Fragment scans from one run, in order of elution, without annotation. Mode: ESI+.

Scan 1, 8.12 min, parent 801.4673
107.044/6|117.089/6|215.126/6|315.996/6|365.136/22|
366.140/11|459.321/100|460.327/36|461.324/7|463.248/6|
485.345/6|617.335/9|799.376/7|799.444/9

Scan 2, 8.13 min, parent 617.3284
221.073/5|239.088/7|305.149/4|337.100/5|365.128/4|
421.343/4|497.378/10|498.381/7|513.377/6|537.371/5|
538.362/5|538.473/5|615.415/7|617.332/100

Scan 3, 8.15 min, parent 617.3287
142.935/6|239.084/5|245.137/6|265.097/6|275.173/4|
337.100/9|493.346/5|497.380/15|498.381/6|538.457/10|
572.415/7|575.388/5|615.447/7|617.330/100

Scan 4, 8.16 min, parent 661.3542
151.036/3|195.063/3|221.079/3|239.085/8|287.139/4|
309.279/3|405.293/4|497.378/4|507.396/6|537.380/5|
541.407/18|542.408/11|557.404/4|661.357/100

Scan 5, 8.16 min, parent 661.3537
107.007/3|131.007/3|142.938/3|239.086/2|265.103/3|
298.737/2|365.131/2|468.364/2|541.405/11|542.413/4|
543.418/2|581.406/2|616.457/2|661.356/100

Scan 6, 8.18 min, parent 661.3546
142.937/6|193.049/2|239.086/3|309.133/2|309.274/2|
365.136/2|541.403/13|542.406/4|557.397/2|581.397/2|
582.409/2|582.498/2|659.458/2|661.356/100

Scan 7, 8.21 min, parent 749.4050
173.157/6|231.195/3|241.203/4|258.008/3|310.279/3|
405.296/5|541.399/3|585.435/6|629.456/35|630.463/22|
648.469/14|649.478/4|713.470/4|749.405/100

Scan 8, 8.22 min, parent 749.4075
117.091/3|173.152/4|231.196/3|239.085/3|283.111/3|
361.270/3|629.459/30|630.462/10|647.465/5|648.475/16|
649.477/7|650.480/5|747.664/3|749.408/100

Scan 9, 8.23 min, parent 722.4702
89.060/4|283.262/7|325.241/4|381.107/5|625.488/12|
626.522/6|627.517/6|628.532/7|642.515/100|643.521/32|
644.522/7|647.476/11|684.421/4|720.506/4

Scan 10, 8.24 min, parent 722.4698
283.262/8|381.102/10|539.405/7|625.488/12|626.520/11|
642.513/100|643.517/77|644.521/9|647.469/13|707.471/8|
719.462/9|719.502/7|720.321/7|720.649/10

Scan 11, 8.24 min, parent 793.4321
122.084/3|239.089/3|327.146/2|331.173/2|673.484/29|
674.483/11|675.489/3|691.495/6|692.504/12|693.497/7|
705.385/2|706.369/2|791.567/2|793.436/100

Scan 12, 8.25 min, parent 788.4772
309.278/2|673.485/6|687.542/5|688.544/4|691.495/100|
692.499/49|693.503/8|694.511/3|707.459/2

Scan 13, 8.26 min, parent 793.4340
171.135/2|353.147/2|497.378/2|585.432/2|629.445/2|
673.483/30|674.490/8|675.496/3|689.470/2|692.496/21|
693.494/5|694.499/4|791.549/3|793.435/100

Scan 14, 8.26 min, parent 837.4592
142.934/2|239.083/4|507.326/2|717.515/23|718.510/11|
719.518/3|735.521/4|736.521/13|737.527/12|738.537/5|
749.406/3|757.583/3|833.429/3|837.461/100

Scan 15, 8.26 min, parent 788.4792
103.056/2|278.102/2|356.168/3|447.320/3|629.459/3|
673.487/14|686.541/3|687.541/6|688.559/4|691.356/2|
691.498/100|692.499/48|693.504/15|694.510/6

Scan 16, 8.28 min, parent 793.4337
287.146/3|337.108/3|338.107/3|365.133/3|447.327/2|
449.311/2|673.486/21|674.486/8|675.495/3|691.491/3|
692.498/10|693.505/4|790.674/2|793.434/100

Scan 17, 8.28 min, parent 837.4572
365.138/3|673.481/4|674.484/3|717.512/18|718.512/13|
719.521/4|735.528/8|736.516/9|737.523/13|738.527/5|
750.395/3|835.455/3|835.566/3|837.461/100

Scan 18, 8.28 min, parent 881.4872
179.090/4|275.151/4|506.349/4|717.506/4|761.532/11|
762.542/11|763.553/4|779.549/4|780.561/21|781.554/8|
782.559/4|793.453/5|794.441/5|881.485/100

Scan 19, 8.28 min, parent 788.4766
121.105/3|365.135/5|366.126/4|395.384/3|447.326/7|
477.271/5|673.493/13|687.537/6|691.497/100|692.498/30|
693.504/10|694.505/4|709.495/3|786.612/4

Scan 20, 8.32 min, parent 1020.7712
93.068/8|115.110/11|153.081/7|166.078/8|173.152/11|
187.112/7|231.203/13|249.213/7|291.158/7|347.280/7|
423.337/7|431.190/7|1001.896/7|1020.777/100

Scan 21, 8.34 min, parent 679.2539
105.036/3|109.099/2|173.156/4|185.140/2|227.047/2|
255.186/3|267.095/3|337.103/55|338.108/11|365.135/100|
366.140/30|367.138/3|598.483/3|677.479/3

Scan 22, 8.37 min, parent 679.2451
283.262/2|337.104/50|338.108/11|339.106/3|365.135/100|
366.139/30|367.143/3|677.478/3|677.601/3

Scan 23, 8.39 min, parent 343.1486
105.034/58|106.034/8|135.045/6|162.992/7|163.074/100|
164.082/10|223.130/5|239.126/6|265.139/5|266.024/5|
307.191/5|309.201/4|341.252/5|341.279/6

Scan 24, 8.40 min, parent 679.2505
149.095/2|283.263/4|285.254/2|337.104/40|338.103/10|
339.110/7|361.240/3|365.134/100|366.137/23|367.145/7|
677.455/4

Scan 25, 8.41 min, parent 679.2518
105.034/2|213.162/2|337.103/51|338.105/8|339.111/3|
365.136/100|366.138/26|367.142/8|379.242/2|676.603/4|
677.460/2

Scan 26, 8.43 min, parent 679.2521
262.128/3|283.263/5|284.268/4|321.273/3|337.103/67|
338.104/10|339.109/4|363.238/3|365.135/100|366.139/25|
367.144/7|371.258/3|477.380/5|677.461/4

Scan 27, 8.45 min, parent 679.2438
283.262/2|337.104/49|338.105/9|365.135/100|366.139/23|
367.143/3|677.494/3

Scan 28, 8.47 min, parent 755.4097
147.078/5|163.073/5|173.155/7|214.157/7|243.178/4|
272.306/4|282.170/4|295.222/4|298.745/5|337.104/5|
365.134/100|366.139/15|367.144/7|501.917/5

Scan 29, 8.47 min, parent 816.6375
109.100/7|153.130/8|177.106/9|187.117/7|355.077/7|
365.131/16|443.278/7|477.339/8|477.375/16|654.628/7|
799.600/7|800.627/7|814.623/9|816.645/100

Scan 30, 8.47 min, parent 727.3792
156.094/8|158.005/8|243.087/8|266.884/8|306.972/7|
337.101/100|338.108/15|346.195/8|348.114/8|397.340/7|
594.321/8|724.493/9|724.591/10|725.520/12

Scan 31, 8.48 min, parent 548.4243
115.110/18|173.153/25|231.195/14|295.225/19|298.734/13|
337.102/13|539.908/72|540.414/52|540.500/15|540.911/31|
541.422/15|542.394/16|542.892/21|548.425/100

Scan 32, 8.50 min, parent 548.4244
115.111/15|173.152/51|231.198/18|233.176/16|269.720/20|
295.227/26|298.740/16|337.103/22|539.910/100|540.411/85|
540.913/25|542.387/30|542.892/33|548.428/100

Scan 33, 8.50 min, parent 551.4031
115.110/23|173.155/45|233.172/37|295.226/27|296.227/28|
539.914/89|540.420/33|540.917/22|542.388/55|542.893/44|
548.428/63|548.927/76|549.430/29|551.404/100

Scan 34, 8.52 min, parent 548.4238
116.116/12|173.151/28|231.195/16|269.720/28|298.743/14|
301.213/12|429.289/12|539.911/78|540.414/51|540.910/40|
542.386/26|542.897/16|543.391/20|548.427/100

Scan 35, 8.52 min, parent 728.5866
227.128/9|274.265/9|337.106/33|338.111/14|420.237/8|
453.247/17|483.372/7|711.556/19|712.561/13|712.598/7|
713.557/11|725.544/7|725.595/8|728.586/100

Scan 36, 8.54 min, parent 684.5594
177.113/10|309.186/7|338.109/10|339.106/13|365.137/12|
367.141/7|415.255/9|664.481/7|666.508/8|667.533/34|
668.543/14|669.541/7|681.551/8|684.561/100

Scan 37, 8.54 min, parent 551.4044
115.111/29|173.152/26|301.213/17|539.910/61|540.414/55|
540.910/28|542.386/26|542.903/19|543.391/29|547.911/20|
548.425/82|548.923/79|549.422/33|551.405/100

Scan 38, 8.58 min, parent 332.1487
105.033/31|106.038/3|107.965/3|125.057/4|132.987/3|
148.896/3|149.059/100|149.089/3|150.063/12|239.138/5|
279.198/2|295.193/3|315.191/3

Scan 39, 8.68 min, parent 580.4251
117.090/17|173.156/12|233.175/13|269.718/14|568.936/31|
569.435/32|569.936/13|571.414/34|571.912/15|572.408/13|
577.442/31|577.950/66|578.453/25|580.426/100

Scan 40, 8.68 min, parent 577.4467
173.153/14|231.197/6|261.109/6|269.720/8|272.196/5|
298.742/7|337.104/6|365.133/10|568.935/42|569.433/26|
569.937/17|571.408/26|571.917/11|577.447/100

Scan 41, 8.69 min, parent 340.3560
105.033/33|105.054/3|111.076/3|162.135/3|163.048/3|
163.074/34|172.085/3|257.134/3|267.167/3|337.100/3|
338.106/37|338.208/3|340.357/100

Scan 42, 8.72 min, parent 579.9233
115.111/7|117.091/6|173.153/16|231.197/7|233.176/6|
269.720/7|568.934/19|569.433/23|569.936/14|571.406/17|
571.914/12|577.446/51|577.948/46|579.925/100

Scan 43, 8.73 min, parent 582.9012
117.090/11|173.150/10|214.159/8|243.175/8|293.211/7|
359.263/7|571.408/27|571.915/13|572.416/5|578.477/5|
579.924/84|580.427/100|580.926/75|582.903/85

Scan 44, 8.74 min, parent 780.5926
117.089/15|171.101/12|193.153/14|199.131/21|231.194/16|
233.175/13|267.274/12|284.266/12|301.213/11|365.135/47|
366.139/18|437.328/15|778.659/47|780.589/100

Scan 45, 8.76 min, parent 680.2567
337.104/44|338.109/11|339.110/2|365.135/100|366.138/17|
367.141/4

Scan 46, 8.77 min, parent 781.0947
103.079/13|115.111/14|173.151/21|233.176/16|283.264/13|
291.219/17|337.101/36|365.136/47|367.144/16|778.528/15|
778.846/13|779.539/25|779.577/24|781.095/100

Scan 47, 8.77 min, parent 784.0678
117.091/31|173.148/35|175.133/20|214.166/17|233.174/18|
337.099/19|365.137/100|366.140/28|780.592/50|781.095/68|
781.525/16|781.590/68|782.090/16|784.069/61

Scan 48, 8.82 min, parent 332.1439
95.083/3|105.033/35|106.035/4|123.084/3|149.059/100|
149.951/3|150.062/37|152.094/3|279.196/3|281.203/4|
307.111/4

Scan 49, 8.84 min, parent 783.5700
117.090/11|173.156/52|174.152/9|175.130/9|231.194/20|
283.260/9|337.100/13|365.134/56|366.134/15|772.079/12|
780.591/100|781.095/78|781.595/53|783.568/90

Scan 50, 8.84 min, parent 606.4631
109.105/11|250.205/10|261.111/13|267.152/33|298.738/21|
337.264/11|365.138/49|366.140/17|504.450/11|597.949/21|
598.466/31|604.390/15|604.445/11|606.471/100

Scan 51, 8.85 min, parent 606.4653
117.092/9|173.152/19|174.162/16|267.158/11|356.794/8|
365.134/33|366.130/10|367.140/9|423.364/11|597.951/23|
598.452/24|598.943/9|604.428/9|606.467/100

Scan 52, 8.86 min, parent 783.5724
115.110/13|117.091/9|173.154/18|175.131/8|233.171/6|
365.135/27|366.139/7|504.357/9|773.065/8|780.234/7|
780.592/100|781.092/93|781.593/43|783.574/54

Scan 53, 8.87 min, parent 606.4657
115.110/6|117.088/8|173.153/14|231.194/6|261.116/5|
267.153/6|269.723/7|365.135/19|597.953/30|598.458/14|
598.955/16|600.431/16|600.933/8|606.468/100

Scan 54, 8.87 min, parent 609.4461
115.111/9|173.152/10|231.195/15|423.361/55|424.360/17|
597.951/16|598.455/18|598.958/12|600.430/13|600.939/9|
606.468/43|606.968/51|607.469/22|609.448/100

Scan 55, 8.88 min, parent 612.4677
173.150/24|185.130/16|214.153/17|231.194/12|243.175/17|
278.216/12|285.223/13|295.220/12|309.278/17|423.360/100|
424.361/23|425.372/17|609.450/15|610.435/12

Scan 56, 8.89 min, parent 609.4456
115.111/12|117.089/7|173.153/14|231.193/6|269.718/9|
597.951/30|598.454/30|598.956/14|600.435/15|600.938/7|
606.470/59|606.968/60|607.468/40|609.448/100

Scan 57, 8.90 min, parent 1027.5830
227.128/5|343.150/5|365.134/100|366.140/17|367.132/5|
405.181/4|439.208/4|663.443/5|664.461/6|685.435/30|
686.441/6|710.458/5|943.244/4|1027.592/6

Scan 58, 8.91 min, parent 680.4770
327.077/8|337.103/57|338.107/13|365.135/100|366.138/33|
383.139/13|384.142/4|439.202/11|440.209/6|495.263/8|
607.391/6|663.453/35|664.455/23|665.459/5

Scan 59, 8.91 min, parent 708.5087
365.134/100|366.138/27|367.140/5|383.140/6|439.203/7|
440.202/2|495.264/4|663.453/11|708.509/7

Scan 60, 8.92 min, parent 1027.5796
133.088/4|135.006/4|187.112/4|245.118/4|365.136/100|
366.140/34|367.140/6|440.233/4|495.279/4|496.260/5|
663.455/4|685.431/14|686.439/5|1027.568/7

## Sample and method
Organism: Homo sapiens
MS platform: maXis
Material: skin swab
Study: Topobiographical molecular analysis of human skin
